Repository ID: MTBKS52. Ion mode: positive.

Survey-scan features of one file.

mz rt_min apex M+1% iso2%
608.612 14.30 3.1e1 - -
158.953 14.32 2.7e1 - -
647.600 14.32 1.1e1 - -
153.947 14.32 1.2e1 - -
112.515 14.33 4.1e1 - -
562.543 14.34 2.9e1 - -
608.590 14.34 2.4e1 - -
144.980 14.34 1.8e1 - -
154.964 14.35 2.9e1 - -
146.994 14.35 8.1e0 - -
110.015 14.36 4.1e1 - -
518.457 14.36 3.1e1 - -
532.480 14.36 2.7e1 - -
634.613 14.36 1.8e1 - -
110.515 14.36 8.1e0 - -
575.391 14.38 1.8e1 - -
113.015 14.38 5.7e1 - -
142.993 14.38 2.1e1 - -
313.912 14.38 2.1e1 - -
563.520 14.38 1.5e1 - -
140.998 14.41 4.7e1 - -
110.018 14.43 4.7e1 - -
111.522 14.44 9.0e1 - -
142.989 14.44 2.4e1 - -
632.608 14.45 2.1e1 - -
548.490 14.46 2.2e1 - -
507.500 14.46 1.1e1 - -
605.567 14.47 1.6e1 - -
538.506 14.48 2.7e1 - -
100.017 14.48 1.7e1 - -
178.984 14.48 1.0e1 - -
101.014 14.48 9.4e0 - -
112.519 14.48 5.1e1 - -
615.563 14.49 1.1e1 - -
306.879 14.49 8.1e0 - -
100.010 14.51 1.8e1 - -
606.593 14.52 4.2e1 - -
142.988 14.52 2.4e1 - -
142.003 14.52 1.6e1 - -
440.402 14.52 1.5e1 - -
660.626 14.54 1.9e1 - -
645.641 14.54 7.5e0 - -
578.547 14.54 4.3e1 - -
532.457 14.54 2.7e1 - -
504.467 14.54 2.4e1 - -
450.428 14.55 1.3e1 - -
256.899 14.55 1.2e1 - -
538.504 14.56 3.2e1 - -
454.411 14.56 1.7e1 - -
664.676 14.56 1.6e1 - -
487.437 14.56 1.0e1 - -
456.446 14.57 1.9e1 - -
532.488 14.58 4.1e1 - -
101.066 14.58 2.5e1 - -
555.532 14.58 1.4e1 - -
734.727 14.58 6.1e0 - -
552.542 14.59 3.8e1 - -
678.680 14.59 1.6e1 - -
139.989 14.59 6.9e1 - -
113.013 14.59 3.6e1 - -
560.512 14.59 3.5e1 - -
467.428 14.59 1.0e1 - -
632.583 14.60 2.6e1 - -
525.500 14.60 2.5e1 - -
113.960 14.60 1.6e1 - -
605.668 14.60 9.2e0 - -
143.961 14.61 7.2e1 - -
509.486 14.61 2.2e1 - -
698.687 14.62 7.9e0 - -
523.480 14.63 1.7e1 - -
140.996 14.64 6.3e1 - -
582.581 14.64 2.9e1 - -
289.898 14.65 6.1e0 - -
110.021 14.65 4.8e1 - -
113.018 14.66 3.9e1 - -
636.598 14.66 2.4e1 - -
647.611 14.66 1.6e1 - -
165.974 14.66 1.0e1 - -
284.912 14.67 4.5e1 - -
532.474 14.67 3.7e1 - -
596.577 14.67 3.0e1 - -
142.993 14.67 2.4e1 - -
100.011 14.67 1.5e1 - -
146.979 14.68 1.6e1 - -
622.604 14.69 5.2e1 - -
112.516 14.69 3.6e1 - -
549.489 14.69 1.6e1 - -
506.470 14.70 5.2e1 - -
630.561 14.70 2.3e1 - -
607.562 14.71 1.6e1 - -
520.496 14.72 5.6e1 - -
609.582 14.72 2.0e1 - -
525.517 14.72 1.6e1 - -
660.690 14.72 1.4e1 - -
534.495 14.73 5.1e1 - -
183.962 14.74 3.0e1 - -
141.990 14.74 2.7e1 - -
115.969 14.74 9.1e0 - -
143.963 14.75 7.0e1 - -
522.494 14.75 6.1e1 - -
144.986 14.75 2.5e1 - -
494.472 14.76 6.2e1 - -
634.605 14.76 3.6e1 - -
660.622 14.76 2.8e1 - -
141.966 14.77 5.6e1 - -
101.068 14.77 4.7e1 - -
590.558 14.77 4.7e1 - -
588.542 14.77 3.7e1 - -
631.584 14.77 2.1e1 - -
593.577 14.78 2.8e1 - -
495.481 14.78 2.5e1 - -
518.457 14.79 4.1e1 - -
718.702 14.79 1.3e1 - -
526.530 14.81 4.2e1 - -
551.538 14.81 2.8e1 - -
583.558 14.81 1.8e1 - -
666.653 14.81 2.1e1 - -
576.552 14.82 5.4e1 - -
284.907 14.82 4.8e1 - -
595.594 14.82 3.0e1 - -
436.400 14.82 1.3e1 - -
534.505 14.83 6.7e1 - -
510.494 14.83 6.7e1 - -
676.658 14.83 2.6e1 - -
519.456 14.83 2.0e1 - -
554.553 14.84 5.7e1 - -
556.594 14.84 2.6e1 - -
644.570 14.84 2.1e1 - -
101.073 14.85 5.2e1 - -
552.543 14.87 6.9e1 - -
546.498 14.87 6.6e1 - -
591.571 14.87 3.6e1 - -
114.018 14.87 2.0e1 - -
113.521 14.87 1.2e1 - -
527.531 14.88 2.2e1 - -
142.980 14.88 2.0e1 - -
520.487 14.90 8.0e1 - -
626.586 14.90 3.4e1 - -
582.585 14.91 4.3e1 - -
684.612 14.91 1.6e1 - -
496.478 14.92 7.1e1 - -
158.958 14.92 2.2e1 - -
659.621 14.92 2.0e1 - -
578.553 14.93 6.8e1 - -
518.463 14.93 5.2e1 - -
286.897 14.93 2.5e1 - -
661.624 14.93 1.9e1 - -
552.545 14.94 7.1e1 - -
634.617 14.94 6.5e1 50 -
560.502 14.95 6.3e1 - -
470.467 14.95 3.2e1 - -
601.511 14.95 1.9e1 - -
726.662 14.95 1.5e1 - -
648.632 14.96 4.8e1 - -
114.013 14.96 2.6e1 - -
113.016 14.98 7.9e1 - -
507.454 14.98 3.1e1 - -
700.655 14.98 2.3e1 - -
691.697 14.98 1.8e1 - -
559.491 14.98 1.3e1 - -
113.967 14.98 2.1e1 - -
670.661 14.98 1.8e1 - -
153.964 14.98 1.4e1 - -
590.560 14.99 7.0e1 - -
589.526 14.99 3.3e1 - -
101.513 15.00 3.4e1 - -
649.631 15.00 3.1e1 - -
542.527 15.00 2.8e1 - -
623.603 15.00 2.1e1 - -
560.509 15.01 7.4e1 - -
413.277 15.01 2.5e1 - -
571.557 15.01 1.5e1 - -
636.646 15.02 6.3e1 - -
662.639 15.02 5.1e1 - -
115.968 15.03 2.7e1 - -
678.723 15.03 2.4e1 - -
154.963 15.03 2.2e1 - -
494.467 15.03 7.9e1 - -
518.471 15.03 5.7e1 - -
567.561 15.03 4.2e1 - -
603.571 15.03 3.6e1 - -
286.902 15.03 3.1e1 - -
720.719 15.03 1.5e1 - -
498.490 15.04 6.0e1 - -
243.884 15.05 6.1e1 - -
564.606 15.05 3.8e1 - -
555.555 15.05 3.3e1 - -
593.583 15.05 3.3e1 - -
702.707 15.05 2.7e1 - -
651.605 15.06 2.3e1 - -
484.481 15.07 5.0e1 - -
468.444 15.07 4.7e1 - -
142.985 15.07 4.4e1 - -
146.976 15.07 2.8e1 - -
592.572 15.08 7.7e1 - -
630.594 15.08 5.0e1 - -
224.987 15.08 4.8e1 - -
241.889 15.08 3.9e1 - -
625.572 15.08 1.9e1 - -
172.974 15.08 1.5e1 - -
482.462 15.09 6.3e1 - -
145.953 15.09 4.5e1 - -
478.419 15.09 3.2e1 - -
138.983 15.10 2.4e1 - -
690.656 15.11 3.5e1 - -
700.664 15.11 2.4e1 - -
716.708 15.11 1.9e1 - -
141.000 15.12 9.3e1 - -
594.583 15.12 8.7e1 - -
565.530 15.12 5.4e1 - -
674.644 15.12 4.5e1 - -
478.448 15.12 3.1e1 - -
714.684 15.12 2.4e1 - -
507.475 15.13 3.6e1 - -
636.631 15.14 7.7e1 - -
354.929 15.14 3.6e1 - -
101.009 15.14 3.0e1 - -
456.441 15.14 2.6e1 - -
490.399 15.14 1.2e1 - -
509.474 15.14 3.8e1 - -
666.665 15.14 3.6e1 - -
115.970 15.14 3.2e1 - -
684.602 15.16 2.4e1 - -
676.671 15.17 6.3e1 - -
537.507 15.17 5.4e1 - -
542.596 15.17 2.6e1 - -
512.500 15.19 9.0e1 - -
624.627 15.19 6.9e1 - -
498.500 15.20 6.4e1 - -
626.512 15.20 1.8e1 - -
140.992 15.20 9.1e1 - -
144.982 15.20 8.0e1 - -
506.466 15.20 6.7e1 - -
689.683 15.20 3.0e1 - -
145.961 15.21 5.8e1 - -
583.602 15.21 3.7e1 - -
563.542 15.22 5.6e1 - -
656.632 15.22 5.3e1 - -
499.484 15.22 2.2e1 - -
644.593 15.23 5.0e1 - -
660.630 15.23 4.9e1 - -
615.538 15.23 2.9e1 - -
188.970 15.23 1.9e1 - -
100.011 15.25 5.7e1 - -
496.488 15.25 8.6e1 - -
512.516 15.25 8.5e1 - -
532.485 15.25 7.5e1 - -
563.531 15.25 5.9e1 - -
614.567 15.26 6.0e1 - -
565.541 15.27 7.2e1 - -
542.554 15.28 4.2e1 - -
224.989 15.28 3.9e1 - -
535.503 15.29 5.7e1 - -
646.625 15.30 9.1e1 - -
158.968 15.30 3.6e1 - -
101.006 15.30 3.3e1 - -
486.476 15.30 3.1e1 - -
635.627 15.31 5.7e1 - -
555.547 15.31 4.3e1 - -
183.965 15.31 3.1e1 - -
706.684 15.31 2.2e1 - -
165.996 15.31 1.8e1 - -
567.566 15.32 6.0e1 - -
492.452 15.32 5.3e1 - -
142.994 15.32 3.7e1 - -
456.457 15.33 3.4e1 - -
478.425 15.33 3.4e1 - -
665.635 15.33 2.8e1 - -
734.712 15.33 1.9e1 - -
427.307 15.34 6.0e1 - -
595.572 15.34 3.7e1 - -
422.339 15.34 1.7e1 - -
111.280 15.34 1.7e1 - -
509.466 15.35 4.1e1 - -
115.963 15.35 2.5e1 - -
110.517 15.35 2.1e1 - -
188.968 15.35 1.9e1 - -
114.017 15.36 3.3e1 - -
499.474 15.36 3.5e1 - -
716.725 15.36 2.3e1 - -
506.466 15.38 7.3e1 - -
100.016 15.38 5.9e1 - -
661.631 15.38 3.7e1 - -
584.506 15.38 3.4e1 - -
454.423 15.38 2.8e1 - -
691.716 15.38 2.5e1 - -
520.484 15.39 9.1e1 - -
674.654 15.39 6.5e1 - -
504.429 15.39 3.3e1 - -
537.527 15.40 7.4e1 - -
689.668 15.40 3.3e1 - -
471.311 15.40 2.9e1 - -
630.554 15.41 4.8e1 - -
700.672 15.41 4.8e1 - -
611.628 15.41 4.2e1 - -
154.988 15.41 1.9e1 - -
532.478 15.42 8.1e1 - -
521.485 15.42 5.1e1 - -
142.994 15.42 4.3e1 - -
756.683 15.42 1.5e1 - -
113.517 15.42 1.3e1 - -
496.482 15.42 9.0e1 - -
586.535 15.42 7.3e1 - -
658.622 15.42 6.6e1 - -
572.512 15.42 6.3e1 - -
146.984 15.42 4.9e1 - -
476.435 15.42 2.1e1 - -
485.484 15.43 2.5e1 - -
115.961 15.43 1.9e1 - -
616.580 15.44 9.3e1 51 -
498.496 15.44 7.1e1 - -
100.012 15.45 4.7e1 - -
509.465 15.45 3.2e1 - -
657.610 15.45 2.8e1 - -
595.587 15.46 5.6e1 - -
224.987 15.46 3.5e1 - -
652.658 15.47 8.0e1 - -
549.515 15.47 6.1e1 - -
662.640 15.47 8.0e1 - -
427.285 15.47 3.1e1 - -
154.970 15.47 2.2e1 - -
670.691 15.48 3.2e1 - -
471.477 15.48 1.8e1 - -
112.518 15.49 9.4e1 - -
110.019 15.49 8.8e1 - -
674.627 15.49 6.8e1 - -
571.541 15.49 3.4e1 - -
704.740 15.49 3.0e1 - -
114.013 15.49 2.9e1 - -
525.516 15.50 6.3e1 - -
497.500 15.50 5.1e1 - -
650.652 15.51 8.7e1 - -
558.482 15.51 4.9e1 - -
565.548 15.52 9.0e1 - -
733.716 15.52 2.0e1 - -
658.634 15.53 6.7e1 - -
609.609 15.53 6.1e1 - -
579.564 15.53 8.9e1 - -
624.647 15.53 8.8e1 - -
630.603 15.53 8.7e1 - -
600.544 15.53 6.9e1 - -
658.593 15.53 5.5e1 - -
649.622 15.53 4.7e1 - -
494.471 15.54 7.7e1 - -
670.624 15.54 5.5e1 - -
587.541 15.55 5.8e1 - -
718.761 15.56 3.3e1 - -
101.509 15.56 3.0e1 - -
144.986 15.57 8.5e1 - -
559.472 15.57 3.7e1 - -
599.488 15.57 2.5e1 - -
619.588 15.58 6.6e1 - -
535.490 15.58 5.3e1 - -
673.661 15.58 4.1e1 - -
611.620 15.58 5.4e1 - -
613.630 15.58 2.1e1 - -
113.017 15.59 9.2e1 - -
644.613 15.59 8.4e1 - -
498.499 15.59 7.9e1 - -
101.006 15.60 2.4e1 - -
676.673 15.61 9.3e1 - -
512.519 15.61 8.9e1 - -
186.984 15.61 8.1e1 - -
666.677 15.61 7.8e1 - -
224.983 15.61 2.1e1 - -
440.405 15.61 1.7e1 - -
185.994 15.62 2.0e1 - -
718.742 15.63 3.7e1 - -
591.556 15.63 8.7e1 - -
631.584 15.63 4.1e1 - -
158.967 15.64 3.9e1 - -
575.527 15.65 5.1e1 - -
692.684 15.65 4.3e1 - -
408.372 15.67 1.8e1 - -
549.523 15.68 7.7e1 - -
691.652 15.68 2.2e1 - -
541.543 15.69 7.7e1 - -
589.539 15.69 8.3e1 - -
482.457 15.69 6.8e1 - -
561.529 15.69 5.2e1 - -
513.567 15.69 2.2e1 - -
635.620 15.70 7.0e1 - -
704.672 15.70 4.7e1 - -
640.639 15.71 5.7e1 - -
601.556 15.71 5.2e1 - -
143.959 15.72 7.7e1 - -
563.535 15.72 7.7e1 - -
484.479 15.74 6.5e1 - -
686.654 15.74 5.8e1 - -
700.674 15.74 5.3e1 - -
603.546 15.74 5.1e1 - -
500.505 15.74 4.4e1 - -
657.607 15.74 3.6e1 - -
537.513 15.74 8.5e1 - -
642.582 15.74 6.7e1 - -
493.452 15.74 2.5e1 - -
617.634 15.77 2.9e1 - -
143.962 15.78 8.5e1 - -
569.572 15.78 8.0e1 - -
539.531 15.78 7.7e1 - -
